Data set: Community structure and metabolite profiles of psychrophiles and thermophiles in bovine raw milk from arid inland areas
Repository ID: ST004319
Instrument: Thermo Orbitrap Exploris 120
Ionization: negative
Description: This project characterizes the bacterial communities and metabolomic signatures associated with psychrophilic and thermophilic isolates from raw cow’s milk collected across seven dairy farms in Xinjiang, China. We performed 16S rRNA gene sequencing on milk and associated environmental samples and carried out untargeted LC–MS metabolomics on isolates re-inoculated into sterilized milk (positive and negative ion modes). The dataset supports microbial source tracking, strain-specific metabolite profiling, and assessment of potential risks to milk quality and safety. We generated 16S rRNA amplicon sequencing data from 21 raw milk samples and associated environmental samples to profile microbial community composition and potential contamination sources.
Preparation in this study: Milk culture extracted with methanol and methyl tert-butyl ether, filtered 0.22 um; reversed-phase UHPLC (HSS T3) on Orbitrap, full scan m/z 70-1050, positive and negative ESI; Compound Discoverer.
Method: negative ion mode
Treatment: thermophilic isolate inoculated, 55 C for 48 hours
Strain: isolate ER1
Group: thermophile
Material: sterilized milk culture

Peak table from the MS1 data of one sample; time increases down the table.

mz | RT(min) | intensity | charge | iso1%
195.9126 | 2.04 | 1.2e4 | - | -
195.9143 | 2.07 | 1.2e4 | - | -
195.9136 | 2.07 | 1.1e4 | - | -
112.9862 | 2.08 | 6.4e4 | - | -
173.0557 | 2.09 | 1.2e4 | - | -
101.0246 | 2.09 | 7.1e4 | - | -
429.0017 | 2.11 | 1.0e4 | - | -
117.9288 | 2.12 | 8.8e4 | - | -
126.0311 | 2.12 | 1.0e4 | - | -
101.0246 | 2.13 | 7.3e4 | - | -
116.9255 | 2.14 | 1.2e4 | - | -
244.9645 | 2.18 | 1.5e4 | - | -
386.9396 | 2.18 | 1.1e4 | - | -
117.9288 | 2.21 | 8.2e4 | - | -
160.9763 | 2.22 | 4.7e4 | - | -
112.9858 | 2.26 | 6.5e4 | - | -
130.9838 | 2.26 | 4.1e4 | - | -
195.9131 | 2.26 | 1.1e4 | - | -
195.9140 | 2.26 | 1.1e4 | - | -
402.9170 | 2.27 | 3.7e4 | - | -
257.0129 | 2.29 | 1.5e4 | - | -
274.9567 | 2.29 | 1.4e4 | - | -
101.0246 | 2.30 | 6.2e4 | 1 | 9
130.9838 | 2.31 | 3.8e4 | - | -
101.0246 | 2.32 | 7.2e4 | - | -
111.0202 | 2.33 | 4.2e4 | - | -
112.9863 | 2.34 | 5.5e4 | - | -
101.0246 | 2.35 | 6.9e4 | - | -
130.9838 | 2.36 | 3.9e4 | - | -
117.9288 | 2.38 | 8.1e4 | - | -
403.9185 | 2.40 | 1.4e4 | - | -
130.9838 | 2.41 | 3.9e4 | - | -
356.8919 | 2.41 | 1.1e4 | - | -
195.9137 | 2.42 | 1.1e4 | - | -
420.8912 | 2.43 | 1.3e4 | - | -
130.9838 | 2.47 | 4.1e4 | - | -
288.9368 | 2.49 | 1.3e5 | - | -
101.0246 | 2.50 | 6.7e4 | - | -
111.0202 | 2.50 | 4.6e4 | - | -
101.0246 | 2.53 | 7.0e4 | - | -
195.9143 | 2.55 | 1.3e4 | - | -
126.0310 | 2.59 | 1.0e4 | - | -
117.9288 | 2.61 | 7.8e4 | - | -
195.9134 | 2.61 | 1.1e4 | - | -
117.9288 | 2.62 | 7.2e4 | - | -
101.0246 | 2.65 | 6.8e4 | - | -
586.8300 | 2.75 | 1.2e4 | - | -
195.9142 | 2.75 | 1.1e4 | - | -
101.0246 | 2.75 | 6.4e4 | - | -
117.9288 | 2.78 | 7.2e4 | - | -
195.9139 | 2.79 | 1.2e4 | - | -
101.0246 | 2.80 | 6.9e4 | - | -
111.0202 | 2.80 | 4.7e4 | - | -
194.9244 | 2.80 | 1.4e4 | - | -
117.9288 | 2.82 | 7.5e4 | - | -
195.9139 | 2.83 | 1.1e4 | - | -
102.9337 | 2.84 | 2.0e4 | - | -
434.8722 | 2.85 | 3.2e4 | - | -
117.9288 | 2.87 | 7.0e4 | - | -
418.8947 | 2.88 | 5.6e4 | - | -
117.9288 | 2.90 | 6.6e4 | - | -
194.9240 | 2.91 | 1.2e4 | - | -
486.8830 | 2.92 | 1.2e4 | - | -
372.9017 | 2.93 | 2.1e4 | - | -
195.9141 | 2.93 | 1.3e4 | - | -
194.9243 | 2.94 | 1.2e4 | - | -
178.9491 | 2.94 | 2.1e4 | - | -
101.0246 | 2.95 | 6.8e4 | - | -
130.9838 | 2.98 | 3.3e4 | - | -
111.0202 | 2.99 | 4.4e4 | - | -
101.0246 | 3.02 | 6.5e4 | - | -
194.9244 | 3.02 | 1.3e4 | - | -
304.9144 | 3.04 | 1.2e5 | - | -
176.9604 | 3.04 | 1.1e4 | - | -
101.0246 | 3.09 | 6.7e4 | - | -
502.8629 | 3.09 | 1.1e4 | - | -
632.8235 | 3.10 | 1.0e4 | 1 | 44
117.9289 | 3.10 | 6.7e4 | - | -
177.0558 | 3.13 | 1.6e4 | - | -
436.8674 | 3.14 | 2.3e4 | - | -
289.9381 | 3.14 | 2.2e4 | - | -
419.8964 | 3.14 | 1.2e4 | - | -
130.9837 | 3.15 | 3.1e4 | - | -
101.0246 | 3.17 | 6.4e4 | - | -
130.9838 | 3.18 | 3.5e4 | - | -
195.9138 | 3.19 | 1.2e4 | - | -
128.0355 | 3.22 | 3.3e4 | - | -
101.0246 | 3.23 | 6.2e4 | - | -
182.0461 | 3.23 | 9.3e4 | 1 | 9
147.9214 | 3.24 | 1.6e4 | - | -
146.9614 | 3.25 | 7.4e4 | - | -
454.8405 | 3.26 | 1.2e4 | - | -
101.0246 | 3.27 | 6.3e4 | - | -
173.1185 | 3.30 | 1.4e4 | - | -
101.0246 | 3.33 | 6.1e4 | - | -
102.9338 | 3.33 | 2.4e4 | - | -
213.9640 | 3.36 | 2.0e4 | - | -
452.8452 | 3.37 | 2.2e4 | - | -
308.9065 | 3.38 | 1.3e4 | - | -
101.0246 | 3.39 | 6.6e4 | 1 | 8
